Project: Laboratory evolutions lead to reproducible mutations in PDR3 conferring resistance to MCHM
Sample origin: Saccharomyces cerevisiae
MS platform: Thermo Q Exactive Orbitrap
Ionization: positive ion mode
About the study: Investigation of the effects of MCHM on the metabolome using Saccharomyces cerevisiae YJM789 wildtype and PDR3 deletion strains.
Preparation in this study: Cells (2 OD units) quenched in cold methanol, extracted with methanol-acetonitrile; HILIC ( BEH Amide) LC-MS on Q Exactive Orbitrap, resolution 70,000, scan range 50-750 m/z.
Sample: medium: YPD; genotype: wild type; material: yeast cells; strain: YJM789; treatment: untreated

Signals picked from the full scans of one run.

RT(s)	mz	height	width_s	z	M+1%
165	288.653	1.1e6	3	-	-
165	229.130	9.2e5	4	-	-
165	308.177	8.7e5	4	-	-
165	245.137	6.1e5	12	-	-
165	440.238	6.1e5	4	-	-
165	198.106	5.6e5	5	-	-
165	231.140	5.3e5	4	-	-
165	260.142	4.9e5	6	-	-
165	214.096	4.8e5	3	-	-
165	431.215	4.6e5	3	-	-
165	235.080	4.6e5	2	-	-
165	393.691	4.2e5	3	-	-
165	224.642	4.1e5	4	-	-
166	195.621	2.3e6	3	-	-
166	221.624	1.6e6	3	-	-
166	301.187	1.6e6	5	-	-
166	400.219	1.2e6	3	-	-
166	270.120	1.2e6	4	-	-
166	193.611	1.2e6	4	-	-
166	257.143	1.1e6	5	-	-
166	229.142	8.3e5	6	-	-
166	340.180	8.2e5	3	-	-
166	634.320	7.6e5	3	-	-
166	272.658	5.8e5	4	-	-
166	631.318	5.6e5	3	-	-
166	267.150	5.4e5	7	-	-
166	185.098	4.7e5	2	-	-
166	139.098	4.1e5	4	-	-
166	264.648	3.9e5	3	-	-
166	273.648	3.3e5	10	-	-
166	317.164	3.3e5	3	-	-
167	130.092	2.5e6	5	-	-
167	456.233	2.5e6	4	2	54
167	231.632	1.3e6	6	-	-
167	414.222	1.1e6	3	2	45
167	252.145	8.5e5	8	-	-
167	414.235	8.1e5	3	-	-
167	215.127	7.7e5	6	-	-
167	287.664	5.1e5	3	-	-
167	230.138	3.9e5	6	-	-
167	383.204	3.3e5	3	-	-
167	399.216	3.0e5	6	-	-
168	200.076	1.9e6	4	-	-
168	173.608	1.3e6	4	-	-
168	570.300	1.3e6	4	-	-
168	122.058	1.2e6	3	-	-
168	437.207	1.0e6	3	-	-
168	399.145	9.2e5	5	-	-
168	123.049	8.4e5	14	-	-
168	682.364	6.9e5	3	-	-
168	228.596	5.2e5	7	-	-
168	298.097	4.9e5	3	-	-
168	486.244	4.8e5	3	-	-
168	179.608	3.8e5	6	-	-
168	360.224	3.8e5	6	-	-
168	215.619	3.7e5	4	-	-
168	536.737	3.5e5	3	-	-
168	189.124	3.4e5	22	-	-
168	201.621	2.1e5	5	-	-
168	276.167	2.7e6	4	-	-
168	143.579	2.4e6	4	-	-
168	159.095	2.4e6	6	2	15
168	262.140	2.2e6	5	-	-
168	70.066	1.6e6	6	-	-
168	131.574	1.5e6	6	-	-
168	129.576	1.5e6	5	-	-
168	117.076	1.5e6	4	-	-
168	528.770	1.5e6	3	-	-
168	150.090	1.4e6	3	-	-
168	544.273	1.1e6	4	-	-
168	309.166	1.1e6	10	-	-
168	180.616	1.0e6	8	-	-
168	129.582	1.0e6	4	-	-
168	428.201	1.0e6	3	-	-
168	174.100	9.0e5	4	-	-
168	157.109	9.0e5	5	-	-
168	403.698	7.9e5	3	-	-
168	564.283	7.1e5	3	-	-
168	538.219	6.8e5	4	-	-
168	237.632	6.8e5	5	-	-
168	164.093	6.5e5	4	-	-
168	139.083	6.4e5	3	-	-
168	358.683	5.8e5	4	-	-
168	407.209	5.7e5	4	-	-
168	448.235	5.6e5	3	-	-
168	279.648	5.1e5	3	-	-
168	307.169	4.3e5	5	-	-
168	114.067	4.3e5	7	-	-
168	224.624	3.6e5	10	-	-
168	217.634	3.4e5	5	-	-
168	171.077	3.3e5	10	-	-
168	664.117	2.4e5	5	-	-
169	398.209	2.5e6	4	2	45
169	404.214	2.4e6	3	-	-
169	275.172	2.0e6	7	-	-
169	146.081	1.8e6	15	-	-
169	480.225	1.7e6	4	2	47
169	172.090	1.4e6	4	-	-
169	115.579	1.4e6	4	-	-
169	93.572	1.1e6	3	-	-
169	233.138	1.0e6	4	-	-
169	201.609	1.0e6	4	-	-
169	237.619	9.8e5	5	-	-
169	457.733	8.7e5	3	-	-
169	411.217	8.1e5	5	2	42
169	181.594	8.0e5	5	-	-
169	103.073	7.6e5	4	-	-
169	180.603	7.5e5	8	-	-
169	112.087	7.2e5	7	-	-
169	114.085	6.5e5	4	-	-
169	550.764	6.5e5	3	2	54
169	244.129	5.8e5	6	-	-
169	194.614	4.9e5	6	-	-
169	505.750	4.8e5	3	-	-
169	160.103	4.6e5	4	-	-
169	465.238	4.4e5	3	-	-
169	123.586	4.1e5	3	-	-
169	158.603	3.8e5	6	-	-
169	246.134	3.7e5	22	-	-
169	196.101	3.3e5	6	-	-
169	415.194	3.1e5	4	-	-
169	131.090	2.3e5	4	-	-
170	416.226	1.7e6	5	-	-
170	145.097	1.6e6	6	-	-
170	143.106	1.5e6	4	-	-
170	394.692	1.5e6	4	2	39
170	142.098	1.5e6	4	-	-
170	398.166	1.2e6	4	-	-
170	336.669	1.2e6	4	-	-
170	194.601	1.0e6	4	-	-
170	267.120	1.0e6	6	-	-
170	224.132	8.4e5	4	-	-
170	301.661	7.7e5	4	-	-
170	245.125	7.1e5	4	-	-
170	563.773	6.9e5	3	-	-
170	214.130	5.9e5	5	-	-
170	125.086	5.2e5	3	-	-
170	167.098	4.9e5	5	-	-
170	159.077	4.7e5	5	-	-
170	258.145	3.6e5	6	-	-
170	394.183	3.5e5	3	-	-
170	217.106	3.4e5	4	-	-
171	158.087	1.4e6	4	-	-
171	352.664	1.4e6	3	-	-
171	387.691	1.3e6	5	-	-
171	718.345	1.0e6	3	2	63
171	393.211	9.9e5	4	-	-
171	188.613	8.6e5	9	-	-
171	294.168	8.4e5	5	-	-
171	171.082	8.2e5	4	-	-
171	332.562	7.8e5	10	-	-
171	186.124	7.1e5	5	-	-
171	231.122	6.3e5	5	-	-
171	295.630	6.0e5	4	-	-
171	203.103	6.0e5	4	-	-
171	417.691	5.4e5	3	-	-
171	428.730	5.3e5	3	-	-
171	570.270	3.8e5	3	-	-
171	178.600	3.7e5	3	-	-
171	148.089	3.3e5	3	-	-
171	223.616	3.3e5	4	-	-
171	376.219	3.2e5	5	-	-
171	145.050	2.3e5	14	-	-
172	356.691	2.6e6	4	2	32
172	549.776	1.7e6	4	2	63
172	248.137	1.6e6	4	-	-
172	129.103	1.6e6	7	-	-
172	305.182	1.6e6	4	-	-
172	209.606	1.5e6	5	-	-
172	439.728	1.5e6	5	2	43
172	521.762	1.5e6	4	2	52
172	187.606	1.5e6	4	-	-
172	131.579	1.4e6	4	-	-
172	262.151	1.3e6	5	-	-
172	253.117	1.1e6	6	-	-
172	260.112	9.3e5	5	-	-
172	275.125	9.0e5	5	-	-
172	629.800	7.9e5	4	-	-
172	586.270	7.3e5	5	2	61
172	319.162	7.2e5	4	-	-
172	274.127	7.0e5	4	-	-
172	260.124	5.3e5	4	-	-
172	317.182	4.8e5	3	-	-
172	393.193	4.0e5	4	-	-
172	418.204	3.6e5	6	-	-
172	138.568	3.6e5	3	-	-
172	224.114	3.3e5	3	-	-
172	377.203	3.3e5	4	-	-
172	357.674	3.2e5	3	-	-
172	271.650	2.5e6	4	2	25
172	160.085	2.3e6	4	-	-
172	301.649	2.1e6	4	2	29
172	266.161	1.2e6	5	-	-
172	189.105	9.6e5	5	-	-
172	145.085	7.5e5	6	-	-
172	202.598	7.5e5	8	-	-
172	324.651	6.1e5	4	-	-
172	289.162	6.0e5	6	-	-
172	323.164	5.9e5	3	-	-
172	134.086	5.8e5	5	-	-
172	542.294	5.2e5	4	-	-
172	415.206	5.0e5	3	-	-
172	217.616	3.9e5	8	-	-
172	195.609	3.5e5	4	-	-
172	310.630	3.5e5	3	-	-
172	430.199	3.1e5	3	-	-
172	180.087	2.2e5	11	-	-
172	230.132	2.0e5	4	-	-
173	343.677	2.4e6	4	2	34
173	416.196	1.6e6	4	2	35
173	524.763	1.4e6	5	2	53
173	473.716	1.3e6	6	2	45
173	195.603	1.0e6	9	-	-
173	99.013	8.1e5	11	-	-
173	188.595	7.3e5	8	-	-
173	473.218	6.9e5	5	-	-
173	246.109	6.1e5	6	-	-
173	450.713	5.9e5	3	-	-
173	175.108	5.5e5	7	-	-
173	118.078	4.8e5	3	-	-
173	686.348	3.3e5	3	-	-
174	131.082	2.2e6	5	-	-
174	261.156	2.2e6	5	-	-
174	532.268	2.1e6	4	2	44
174	110.016	1.4e6	4	-	-
174	262.123	1.3e6	4	-	-
174	448.215	9.0e5	4	-	-
174	201.603	8.1e5	3	-	-
174	252.127	7.2e5	8	-	-
174	574.283	6.9e5	3	-	-
174	344.667	6.6e5	4	-	-
174	160.090	6.3e5	4	-	-
174	420.209	6.2e5	4	-	-
174	280.638	5.2e5	6	-	-
174	588.275	5.1e5	5	-	-
174	230.612	4.8e5	6	-	-
174	151.595	4.3e5	4	-	-
174	369.662	4.3e5	3	-	-
174	323.643	4.2e5	5	-	-
174	110.015	4.0e5	15	-	-
174	321.600	3.9e5	3	-	-
174	86.061	2.1e5	20	-	-
175	498.741	2.1e6	4	2	48
175	110.017	1.6e6	4	-	-
175	146.087	1.5e6	3	-	-
175	527.880	1.4e6	3	3	74
175	380.684	1.3e6	4	-	-
175	434.200	1.1e6	4	-	-
175	396.162	1.0e6	3	2	56
175	396.412	9.3e5	3	-	-
175	419.215	7.6e5	4	2	58
175	340.472	7.6e5	2	-	-
175	291.167	4.9e5	5	-	-
175	339.159	4.6e5	4	-	-
175	223.124	4.6e5	6	-	-
175	166.600	4.5e5	6	-	-
175	110.037	4.3e5	8	-	-
175	117.028	4.3e5	22	-	-
175	157.006	4.1e5	23	-	-
175	168.100	3.8e5	3	-	-
175	182.993	2.7e5	6	-	-
175	359.522	2.3e5	10	-	-
176	369.693	1.6e6	4	2	36
176	365.671	1.5e6	4	2	29
176	464.231	1.2e6	3	2	45
176	447.725	1.2e6	4	2	38
176	88.510	1.2e6	5	-	-
176	347.399	1.1e6	4	-	-
176	462.863	1.1e6	4	3	80
176	437.699	1.0e6	6	2	57
176	347.650	9.4e5	3	-	-
176	451.712	7.5e5	4	-	-
176	123.056	6.7e5	25	-	-
176	515.234	6.0e5	3	-	-
176	339.648	4.8e5	3	-	-
176	203.601	3.9e5	8	-	-
176	358.172	3.9e5	6	-	-
176	197.021	3.6e5	22	-	-
176	72.938	2.7e5	20	-	-
176	266.628	2.2e6	4	-	-
176	131.035	1.2e6	13	-	-
176	383.486	1.1e6	4	-	-
176	512.247	9.2e5	4	2	51
176	458.704	8.3e5	6	2	47
176	275.974	6.7e5	22	-	-
176	411.505	6.6e5	4	-	-
176	415.704	5.9e5	6	-	-
176	349.172	5.8e5	6	-	-
176	256.159	5.4e5	3	-	-
176	266.640	5.0e5	5	-	-
176	345.166	4.9e5	5	-	-
176	120.026	4.6e5	10	-	-
176	181.606	4.6e5	8	-	-
176	182.977	3.9e5	17	-	-
176	182.977	3.4e5	6	-	-
176	444.196	3.1e5	3	-	-
176	378.162	2.7e5	5	-	-
176	282.635	2.5e5	4	-	-
176	163.991	2.4e5	10	-	-
176	154.985	2.2e5	8	-	-
176	155.988	2.1e5	23	-	-
177	327.141	2.5e6	4	1	15
177	383.696	2.4e6	5	2	40
177	68.994	2.2e6	14	-	-
177	589.794	2.2e6	4	2	63
177	109.525	1.1e6	23	-	-
177	279.648	1.0e6	4	-	-
177	335.157	8.3e5	4	-	-
177	155.991	7.8e5	22	-	-
177	205.017	6.2e5	19	-	-
177	400.201	6.0e5	4	-	-
177	431.189	5.5e5	4	-	-
177	683.821	4.9e5	3	2	59
177	172.957	4.9e5	22	-	-
177	536.749	4.6e5	4	-	-
177	287.154	3.0e5	3	-	-
177	274.106	2.9e5	4	-	-
177	154.984	2.7e5	19	-	-
177	184.989	2.3e5	9	-	-
178	81.521	2.4e6	18	-	-
178	558.750	2.3e6	4	2	52
178	718.824	2.0e6	3	2	73
178	504.249	1.8e6	4	2	47
178	404.670	1.6e6	5	2	38
178	329.163	1.5e6	4	2	29
178	378.188	1.5e6	3	2	37
178	497.525	1.1e6	3	3	90
178	373.396	9.8e5	3	-	-
178	129.536	7.8e5	14	-	-
178	308.159	7.0e5	4	-	-
178	129.959	5.1e5	22	-	-
178	373.646	4.9e5	3	-	-
178	523.232	4.9e5	3	-	-
178	390.809	4.2e5	3	-	-
178	192.585	4.1e5	4	-	-
178	316.156	3.9e5	8	-	-
178	90.007	3.6e5	15	-	-
178	159.009	2.8e5	19	-	-
178	193.930	2.8e5	20	-	-
178	185.964	2.7e5	8	-	-
178	113.517	2.3e5	12	-	-
178	199.976	2.0e5	9	-	-
178	239.149	1.4e5	9	-	-
179	234.957	1.8e6	22	-	-
179	347.157	1.5e6	4	-	-
179	495.580	1.3e6	4	3	64
179	365.180	1.0e6	4	2	39
179	472.228	8.7e5	4	2	32
179	377.660	7.1e5	4	-	-
179	514.742	7.1e5	4	-	-
179	288.635	6.4e5	3	-	-
179	309.823	2.2e5	6	-	-
180	110.024	1.6e6	22	-	-
180	330.670	6.0e5	3	-	-
180	423.491	5.5e5	3	-	-
180	394.681	3.4e5	3	-	-
180	295.115	3.4e5	3	-	-
180	110.027	3.3e5	11	-	-
180	343.170	2.8e5	3	-	-
180	83.071	2.6e5	13	-	-
180	110.008	2.1e5	9	-	-
180	265.112	1.6e5	6	-	-
180	200.996	1.3e5	6	-	-
180	169.998	1.3e5	6	-	-
180	138.495	1.8e6	22	-	-
180	544.747	1.7e6	4	2	56
180	607.774	1.5e6	4	2	59
180	459.712	1.3e6	3	2	49
180	423.702	7.3e5	4	1	38
180	248.148	4.6e5	21	-	-
180	381.473	4.3e5	3	-	-
180	568.941	4.3e5	3	3	79
180	199.009	2.5e5	16	-	-
180	197.013	2.3e5	22	-	-
180	188.458	2.0e5	6	-	-
180	261.037	1.6e5	6	-	-
180	355.983	1.5e5	6	-	-
180	84.067	1.3e5	3	-	-
181	91.505	1.1e6	11	-	-
181	330.775	6.8e5	4	-	-
181	295.151	3.8e5	4	-	-
181	174.014	2.5e5	10	-	-
181	305.994	2.1e5	18	-	-
181	215.980	1.9e5	7	-	-
181	153.011	1.7e5	14	-	-
181	283.152	1.3e5	4	-	-
182	500.912	1.8e6	4	3	69
182	234.948	8.9e5	22	-	-
182	256.645	8.7e5	4	-	-
182	454.415	3.8e5	3	-	-
182	605.551	3.8e5	3	3	92
182	432.701	2.5e5	3	-	-
182	364.342	1.9e5	10	-	-
182	262.173	1.9e5	14	-	-
182	147.971	1.8e5	10	-	-
182	208.971	1.7e5	6	-	-
182	178.562	1.5e5	7	-	-
182	253.963	1.4e5	7	-	-
182	114.517	1.4e5	6	-	-
182	100.076	1.2e5	5	-	-
